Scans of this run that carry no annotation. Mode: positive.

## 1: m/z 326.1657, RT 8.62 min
- Main peaks (>20%): 98.0581; 103.0517; 131.0451; 150.0869; 161.0553; 165.1110
- Other peaks (<20%): 55.0540; 56.9624; 87.9931; 95.0445; 95.0813; 96.0529; 104.0568; 105.0681; 115.8529; 117.0713; 124.0676; 132.0498; 135.0438; 136.0703; 137.0821; 147.1090; 148.1066; 151.0899; 155.0734; 159.1133; 164.1043; 166.1115; 189.0826; 199.1146; 213.0842; 214.0947; 220.8541; 227.0934; 250.0975; 326.1674

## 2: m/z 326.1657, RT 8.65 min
- Main peaks (>20%): 98.0579; 103.0508; 131.0449; 150.0858; 161.0545; 165.1087
- Other peaks (<20%): 94.0799; 119.0831; 125.0726; 132.0471; 135.0385; 136.0709; 137.0531; 142.0943; 144.1846; 149.9478; 150.1078; 151.0720; 151.0934; 162.0583; 164.0713; 164.1172; 166.1122; 172.0382; 176.0661; 187.0688; 191.0853; 211.1439; 227.1032; 237.2187; 240.0960; 253.2030; 264.1325; 272.1458; 275.9760; 326.1674

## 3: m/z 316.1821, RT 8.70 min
- Main peaks (>20%): 135.0403
- Other peaks (<20%): 103.0505; 112.0716; 131.0443; 131.0798; 135.1104; 136.0444; 149.0556; 151.1086; 154.1169; 155.0809; 157.0610; 159.0742; 168.1353; 173.0907; 175.0695; 183.0758; 185.0535; 187.0697; 194.1483; 213.0831; 231.0896; 316.1809

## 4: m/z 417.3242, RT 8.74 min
- Main peaks (>20%): 107.0835; 109.0984; 119.0826; 121.0975; 133.0620; 134.0996; 135.1105; 137.1280; 145.0994; 147.1136; 149.0901; 149.1276; 157.0961; 159.1122; 161.1295; 163.1430; 168.0997; 169.0997; 173.1242; 175.1031; 175.1385; 177.1544; 187.1429; 201.1542; 229.1905; 253.1856; 255.1994; 269.1121; 269.1833; 273.2122; 299.2232; 358.2726; 397.2976; 399.3170; 415.2715; 417.3211

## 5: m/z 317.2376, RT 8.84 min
- Main peaks (>20%): 91.0511; 103.0539; 105.0690; 107.0859; 117.0681; 119.0801; 121.0970; 129.0676; 131.0838; 133.0982; 135.0397; 135.0800; 136.0431; 143.0775; 145.0994; 148.1137; 149.0910; 171.1064; 173.1210; 187.1026; 189.1165; 213.1547; 214.1382; 219.1410; 257.1773; 315.0695; 317.2361
- Other peaks (<20%): 133.0602; 173.0567; 194.1130; 199.1388; 204.1185; 216.1675; 234.1533; 257.1436; 274.2224

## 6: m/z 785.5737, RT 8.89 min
- Main peaks (>20%): 357.2697; 358.2719
- Other peaks (<20%): 195.1319; 215.1739; 321.2477; 339.2583; 359.2764; 375.2762

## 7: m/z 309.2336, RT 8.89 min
- Main peaks (>20%): 91.0518; 121.0972; 135.1127; 141.0657; 161.0531; 169.0594; 197.0497; 227.0634
- Other peaks (<20%): 95.0839; 101.0549; 107.0803; 108.0840; 116.0607; 116.9812; 121.0687; 123.0209; 126.0129; 131.0452; 133.1006; 138.0878; 140.0175; 141.0990; 150.0482; 152.1078; 161.0914; 164.1046; 169.1011; 180.9933; 187.0683; 199.0687; 213.1277; 228.1421; 258.1493; 271.2228; 293.1990; 302.9327

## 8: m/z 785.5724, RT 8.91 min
- Main peaks (>20%): 357.2688; 358.2730
- Other peaks (<20%): 195.1320; 215.1736; 247.1622; 339.2578; 359.2751; 375.2811

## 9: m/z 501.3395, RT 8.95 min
- Main peaks (>20%): 105.0678; 364.1688; 382.1712; 383.1586; 485.1971; 499.3572; 501.3428
- Other peaks (<20%): 87.9411; 91.0511; 97.0923; 109.0949; 111.0768; 117.0393; 131.0780; 135.0778; 145.0990; 159.1112; 165.0885; 187.1417; 190.1667; 191.0632; 203.1660; 207.1204; 253.1533; 260.1507; 273.1117; 278.1353; 307.1554; 339.2560; 357.2658; 367.1565; 368.1622; 382.3119; 469.3271; 481.2351; 499.2873

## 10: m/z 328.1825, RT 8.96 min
- Main peaks (>20%): 103.0519; 131.0456; 161.0544
- Other peaks (<20%): 104.0551; 132.0486; 135.0412; 152.1025; 162.0575; 163.1439; 167.1263; 208.1998; 229.1146; 328.1837

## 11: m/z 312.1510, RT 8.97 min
- Main peaks (>20%): 141.0653; 169.0595; 197.0531; 199.0686; 227.0640
- Other peaks (<20%): 79.0588; 94.0609; 103.0524; 115.0517; 116.0564; 117.9571; 127.0705; 128.0583; 129.0722; 131.0456; 135.0412; 135.1228; 138.0883; 142.0704; 143.0723; 151.0425; 153.0629; 159.0380; 159.1120; 161.0554; 164.1015; 170.0640; 179.0703; 184.9834; 200.0712; 208.1991; 213.1364; 222.0051; 228.0692; 293.2050; 312.1496

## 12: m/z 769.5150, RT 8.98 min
- Main peaks (>20%): 165.0868; 180.0948; 375.2398; 590.4063; 591.4085; 592.4144; 608.4212; 609.4159; 715.4868; 733.5149
- Other peaks (<20%): 137.1299; 166.0775; 191.1006; 233.1549; 243.1293; 325.2960; 328.1436; 330.1597; 375.2893; 376.2436; 379.2533; 423.3165; 424.3119; 497.4994; 528.3053; 549.5538; 567.2425; 606.3902; 610.4113; 624.4175; 626.4315; 627.4311; 641.3724; 716.4764; 717.4905; 734.4940

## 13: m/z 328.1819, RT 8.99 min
- Main peaks (>20%): 103.0522; 131.0457; 161.0549
- Other peaks (<20%): 104.0547; 132.0483; 152.1024; 162.0570; 167.1257; 328.1790

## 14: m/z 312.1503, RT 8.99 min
- Main peaks (>20%): 141.0651; 169.0595; 227.0639
- Other peaks (<20%): 95.0814; 96.8827; 103.0519; 115.0500; 121.0974; 131.0446; 133.1004; 135.0396; 137.1275; 138.0872; 142.0699; 143.0558; 147.0416; 147.1104; 148.1210; 150.0943; 151.0944; 157.0974; 159.0394; 159.1096; 161.0547; 162.0599; 164.1012; 170.0641; 170.0888; 179.1712; 181.0589; 197.0533; 199.0722; 201.0802; 228.0700; 256.0653; 271.1505

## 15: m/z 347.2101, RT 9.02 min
- Main peaks (>20%): 109.0997; 119.0835; 123.0759; 137.0931; 165.0846; 166.0862; 331.2538; 345.2218; 347.2078
- Other peaks (<20%): 105.0684; 116.0564; 118.0715; 121.0971; 123.1170; 132.9308; 133.0944; 145.0982; 147.1132; 163.1155; 164.1864; 165.0127; 167.1054; 175.1096; 183.0274; 185.1250; 186.1351; 202.1613; 219.1375; 222.1442; 225.0749; 241.1512; 252.1547; 267.0844; 303.2580; 304.2625; 322.1129

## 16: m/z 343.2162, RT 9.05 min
- Main peaks (>20%): 135.1139; 343.2162
- Other peaks (<20%): 95.0854; 105.0684; 107.0819; 109.0999; 111.0391; 119.0816; 121.0977; 125.0531; 133.0341; 133.1029; 141.0513; 147.1107; 149.1281; 150.1286; 152.1250; 153.0949; 155.0688; 155.1388; 161.1277; 161.8138; 169.0460; 171.0964; 175.1475; 177.0043; 180.1039; 184.0925; 187.0276; 187.1064; 213.1075; 218.1835; 230.0556; 242.0722; 258.1111; 331.2167

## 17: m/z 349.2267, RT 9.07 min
- Main peaks (>20%): 349.2259
- Other peaks (<20%): 50.0006; 91.0530; 107.0889; 109.0954; 115.9601; 119.0823; 121.0979; 123.0451; 143.0845; 144.0801; 147.1182; 149.0928; 151.9950; 153.0432; 165.0892; 165.1212; 168.8108; 171.0970; 173.0963; 203.1404; 209.0816; 215.1114; 217.0808; 236.0668; 248.2373; 251.2246; 267.1521; 273.2562; 287.2241; 289.2046; 303.2644; 307.1810; 315.1729; 317.3575; 331.2523

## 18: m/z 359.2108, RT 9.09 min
- Main peaks (>20%): 359.2088
- Other peaks (<20%): 45.9809; 107.0836; 110.0380; 119.0585; 119.0833; 121.0982; 123.0892; 123.1113; 132.0925; 133.0979; 135.1147; 137.0648; 141.0754; 147.1114; 149.1258; 161.1324; 173.1251; 174.1230; 177.1580; 201.1625; 215.1734; 216.1800; 222.0673; 227.0505; 227.1703; 229.1888; 231.1346; 243.2008; 247.1609; 263.2329; 275.1913; 278.2436; 321.2468; 341.1974; 357.2644

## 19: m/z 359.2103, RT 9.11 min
- Main peaks (>20%): 359.2091
- Other peaks (<20%): 109.0969; 112.0740; 119.0808; 121.0949; 124.0702; 131.0810; 133.0964; 135.0776; 135.1108; 142.0781; 143.0773; 144.0800; 149.1275; 151.0334; 161.1283; 163.1083; 165.1276; 180.0931; 181.1169; 187.1436; 195.0825; 199.1120; 203.1346; 203.1658; 221.1173; 223.2357; 235.0233; 238.0956; 256.2079; 261.1801; 302.9913; 312.1523; 327.1195; 357.1940; 357.2621

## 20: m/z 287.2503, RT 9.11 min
- Main peaks (>20%): 93.0669; 95.0823; 105.0654; 107.0833; 109.0984; 121.0966; 135.1132; 149.1293; 201.0550
- Other peaks (<20%): 53.0391; 91.0503; 92.0538; 96.0864; 97.0616; 102.1227; 110.0997; 111.0768; 115.0490; 119.0859; 122.1016; 123.1162; 137.1296; 143.0488; 151.1431; 157.0960; 161.1275; 163.1415; 165.0859; 172.0700; 173.1290; 189.1181; 201.1648; 209.0987; 240.0690; 251.2233; 253.1794

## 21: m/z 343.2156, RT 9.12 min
- Main peaks (>20%): 267.1626; 343.2148
- Other peaks (<20%): 69.9411; 107.0478; 109.0291; 109.0660; 121.0997; 124.0393; 131.0515; 133.1075; 135.1103; 137.0532; 159.0845; 163.0475; 180.1412; 195.1086; 202.1218; 206.0290; 226.9757; 228.1451; 231.0969; 239.0816; 239.1308; 249.1447; 249.2092; 250.1011; 261.1730; 272.1042; 283.1624; 288.1985; 302.0995; 321.3609; 325.1813; 328.1992; 337.1248; 341.3423

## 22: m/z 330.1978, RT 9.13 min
- Main peaks (>20%): 135.0398; 330.1955
- Other peaks (<20%): 98.0574; 103.0525; 105.0686; 107.0444; 109.1031; 116.9575; 126.0856; 131.0455; 133.0592; 136.0440; 137.0891; 154.1184; 161.0566; 167.1517; 208.1620; 215.0959; 217.1107; 267.1629

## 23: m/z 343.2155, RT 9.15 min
- Main peaks (>20%): 343.2151
- Other peaks (<20%): 91.0551; 97.0610; 105.0635; 108.8964; 109.0972; 111.1145; 119.0933; 121.0972; 123.0336; 135.0395; 135.1078; 142.0404; 148.9813; 158.0558; 172.9709; 175.1423; 176.1169; 183.0906; 187.0738; 195.0212; 195.0772; 202.1417; 211.1188; 244.0804; 265.1554; 265.2169; 267.1636; 283.2462; 284.2752; 298.1774; 303.1232; 307.2589; 320.6808; 335.1825; 341.7141

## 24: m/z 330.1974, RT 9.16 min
- Main peaks (>20%): 135.0403
- Other peaks (<20%): 50.0653; 57.0856; 88.9768; 96.0337; 97.0982; 103.0536; 105.0324; 107.0499; 109.0354; 115.9816; 119.0837; 126.0894; 131.0430; 134.9993; 135.1152; 136.0448; 159.0921; 161.0575; 163.0693; 167.1441; 178.0903; 191.0340; 191.0976; 195.1411; 208.1655; 215.1001; 216.1008; 225.1233; 229.0769; 239.1708; 257.1668; 279.2195; 280.9926; 285.1758; 330.1978

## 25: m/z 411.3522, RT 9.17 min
- Main peaks (>20%): 149.0913; 175.1076; 189.1228; 203.1388
- Other peaks (<20%): 105.0663; 107.0855; 109.0727; 109.1003; 119.0857; 133.0969; 135.1130; 143.0803; 150.0920; 155.0650; 157.0983; 159.0789; 159.1113; 163.1065; 174.0967; 176.1100; 177.1320; 190.1263; 201.1201; 207.2120; 213.1551; 229.1537; 235.1333; 248.1529; 251.1808; 255.2049; 290.2505; 310.2403; 323.2666; 357.2615; 395.2926; 411.3531

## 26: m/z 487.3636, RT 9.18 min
- Main peaks (>20%): 487.3641
- Other peaks (<20%): 86.0925; 91.0536; 95.0821; 99.0568; 99.0805; 107.0867; 108.0910; 109.1027; 136.0266; 147.1103; 149.0917; 150.1359; 159.1127; 161.1230; 163.1429; 165.0838; 185.1241; 189.1703; 192.1813; 193.0844; 194.0984; 215.1857; 219.1325; 233.1563; 241.1607; 242.9110; 245.1405; 268.0634; 353.1856; 371.2964; 432.3298; 443.3075; 445.3125; 469.3221; 470.7622

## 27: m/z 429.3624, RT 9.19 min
- Main peaks (>20%): 149.0918; 175.1077; 189.1215
- Other peaks (<20%): 91.0535; 109.0993; 139.0701; 147.1116; 149.1253; 150.0977; 153.0900; 159.1111; 161.1290; 165.0844; 173.0950; 174.0992; 190.1232; 191.1241; 203.1366; 204.1416; 217.1544; 253.1236; 411.3514

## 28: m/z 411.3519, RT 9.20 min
- Main peaks (>20%): 149.0922; 175.1054; 189.1221
- Other peaks (<20%): 53.9813; 95.0836; 109.0683; 109.0962; 110.1007; 130.0864; 133.0995; 135.0782; 135.1119; 137.1284; 145.0650; 145.0966; 150.0969; 155.0318; 155.0660; 157.1227; 159.1132; 161.1262; 163.1081; 174.0978; 181.0363; 182.0755; 190.1234; 191.1272; 201.1270; 203.1358; 204.1414; 227.1702; 245.1376; 249.1542; 275.1591; 395.2864; 411.3563

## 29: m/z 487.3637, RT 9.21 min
- Main peaks (>20%): 487.3626
- Other peaks (<20%): 58.0009; 97.1002; 118.0328; 119.0825; 131.0858; 147.1127; 149.1319; 151.1045; 157.0903; 159.1156; 159.1699; 162.0188; 165.0879; 175.1511; 189.1596; 192.1779; 196.0558; 196.0836; 205.0945; 207.1339; 212.0904; 229.1481; 249.1750; 261.1765; 266.1794; 273.0299; 302.1552; 352.2250; 363.1492; 366.7643; 369.1015; 387.2133; 392.3227; 451.2984; 485.3130

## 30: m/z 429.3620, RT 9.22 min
- Main peaks (>20%): 149.0917; 189.1223
- Other peaks (<20%): 105.0692; 106.0464; 107.0823; 117.0659; 121.1043; 133.0973; 137.1302; 145.0937; 149.1213; 149.1274; 150.0978; 160.0859; 161.0905; 163.1427; 165.0819; 169.0410; 173.0874; 174.0978; 175.1069; 188.1112; 190.1278; 203.1363; 225.1639; 230.1202; 241.1514; 251.1685; 253.1955; 261.1765; 273.2087; 277.2171; 280.2537; 289.2071; 411.2778; 427.2448

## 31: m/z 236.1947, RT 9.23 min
- Main peaks (>20%): 236.1954
- Other peaks (<20%): 92.0536; 95.0496; 95.0826; 105.0717; 106.0591; 107.0830; 108.0829; 110.0508; 112.0742; 119.0812; 121.0625; 121.1002; 123.1094; 124.1061; 134.0921; 136.0756; 137.9555; 138.0858; 138.1313; 142.0738; 147.0855; 149.0883; 151.1054; 152.1351; 164.1007; 165.1179; 166.1191; 168.1317; 175.0558; 175.1123; 178.1133; 180.1347; 200.2362; 208.2006; 210.2017

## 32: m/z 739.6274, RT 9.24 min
- Main peaks (>20%): 95.0835; 107.0828; 109.0991; 119.0834; 121.0974; 123.1138; 135.1122; 137.1287; 145.0993; 147.1125; 149.1279; 151.1422; 159.1135; 161.1267; 163.1440; 175.1460; 177.1593; 178.1607; 189.1578; 191.1738; 205.1904; 216.1774; 217.1858; 229.1909; 231.2022; 243.2053; 245.2207; 271.2321; 273.2498; 285.2507; 337.2971; 367.3307; 489.4346; 531.4791; 613.5544; 614.5684

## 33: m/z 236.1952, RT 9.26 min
- Main peaks (>20%): 138.0872; 151.1077; 236.1946
- Other peaks (<20%): 91.0503; 93.0740; 95.0475; 96.0532; 105.0664; 107.0845; 108.0911; 109.0637; 109.0982; 110.0920; 112.0733; 113.0790; 122.0920; 123.0804; 123.1146; 124.1087; 133.0957; 134.0923; 136.0733; 138.1240; 140.1004; 150.0879; 152.1061; 153.1101; 164.1026; 165.1090; 166.1173; 178.1175; 179.1264; 182.1824; 194.1823; 208.2026; 209.2059

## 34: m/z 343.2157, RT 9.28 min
- Main peaks (>20%): 131.0462; 132.0493; 161.0550; 179.1252; 343.2136
- Other peaks (<20%): 67.0867; 103.0501; 104.0550; 107.0885; 112.0728; 113.0750; 116.0585; 138.0868; 139.0920; 140.1123; 150.0843; 162.0589; 163.0664; 163.1260; 164.1026; 165.1027; 171.1135; 178.1193; 179.0825; 180.1294; 181.1355; 188.0778; 199.1457; 205.0172; 205.0839; 228.0999; 231.1088; 236.0984; 238.0843; 341.1808; 341.2392

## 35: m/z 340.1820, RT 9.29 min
- Main peaks (>20%): 103.0518; 112.0732; 131.0453; 138.0880; 161.0550; 164.1013; 179.1243; 340.1827
- Other peaks (<20%): 95.0825; 105.0659; 107.0817; 113.0767; 119.0815; 121.0990; 122.0576; 132.0497; 133.0968; 135.0408; 135.1127; 136.0473; 136.0716; 145.0957; 147.1110; 148.1173; 150.0894; 151.0946; 161.1286; 162.0575; 162.1249; 165.1051; 173.1288; 178.1178; 180.1277; 189.1587; 227.1015; 255.1003

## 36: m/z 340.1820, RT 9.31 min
- Main peaks (>20%): 103.0524; 112.0734; 131.0456; 161.0549; 164.1021; 179.1250; 340.1807
- Other peaks (<20%): 95.0845; 105.0671; 107.0832; 113.0756; 119.0840; 132.0488; 133.0983; 135.0405; 136.0717; 137.0780; 138.0872; 147.1127; 150.0879; 151.0920; 161.1271; 162.0578; 165.1074; 178.1187; 180.1243; 189.1576; 227.0994; 229.0977

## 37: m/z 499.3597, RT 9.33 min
- Main peaks (>20%): 416.3067; 499.3636
- Other peaks (<20%): 93.0669; 95.0845; 133.0982; 136.0612; 141.0462; 144.0776; 153.0358; 157.1124; 162.1283; 164.0438; 165.0825; 168.0879; 169.0993; 191.1328; 201.1649; 212.1161; 215.1375; 221.1174; 252.2589; 255.0797; 259.1658; 261.1760; 273.1214; 317.1720; 330.7679; 331.2561; 335.2535; 337.2624; 385.2986; 415.3074; 469.3516; 481.3558; 497.3024; 497.3459

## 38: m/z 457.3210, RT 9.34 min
- Main peaks (>20%): 109.1009; 123.1138; 145.0986; 149.0927; 149.1257; 161.1281; 165.0863; 173.1295; 175.1409; 189.1626; 201.1600; 205.1174; 213.1495; 215.1726; 217.1508; 455.3001; 457.3160
- Other peaks (<20%): 105.0679; 107.0828; 121.0658; 121.1009; 135.0779; 137.0917; 159.1109; 161.0941; 176.1487; 177.1592; 179.1784; 203.0977; 203.1738; 229.1901; 231.1304; 241.1890; 299.1910; 327.1705; 359.2867

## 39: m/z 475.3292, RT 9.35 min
- Main peaks (>20%): 165.0858
- Other peaks (<20%): 107.0847; 109.0969; 119.0813; 123.1146; 131.0798; 133.0991; 137.0899; 139.0731; 144.0884; 145.0982; 147.1117; 149.0916; 149.1244; 151.0699; 159.1114; 161.0924; 161.1293; 163.1092; 166.0839; 175.1083; 177.0850; 189.1548; 191.0999; 201.1652; 203.0984; 203.1745; 205.1163; 215.1641; 231.1734; 295.1475; 369.2721; 421.3073; 439.3018; 455.2871; 456.3469

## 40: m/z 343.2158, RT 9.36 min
- Main peaks (>20%): 343.2126
- Other peaks (<20%): 86.9912; 105.0338; 105.0704; 112.0719; 119.0806; 121.0273; 121.1026; 122.0968; 125.0887; 131.0475; 131.0672; 132.0501; 137.1254; 143.0870; 145.0977; 146.1082; 148.0947; 153.0827; 157.1002; 161.1296; 162.0600; 163.1364; 166.1075; 189.1594; 213.1366; 265.1458; 268.1579; 285.9691; 305.2796; 316.3211; 326.1178; 338.8352; 341.1960; 341.2615; 341.3569

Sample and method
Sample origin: Homo sapiens
Mass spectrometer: maXis
Study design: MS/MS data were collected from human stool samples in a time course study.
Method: maXis instrument, MS/MS
Material: stool
Title: Human Stool Study from Human Stool
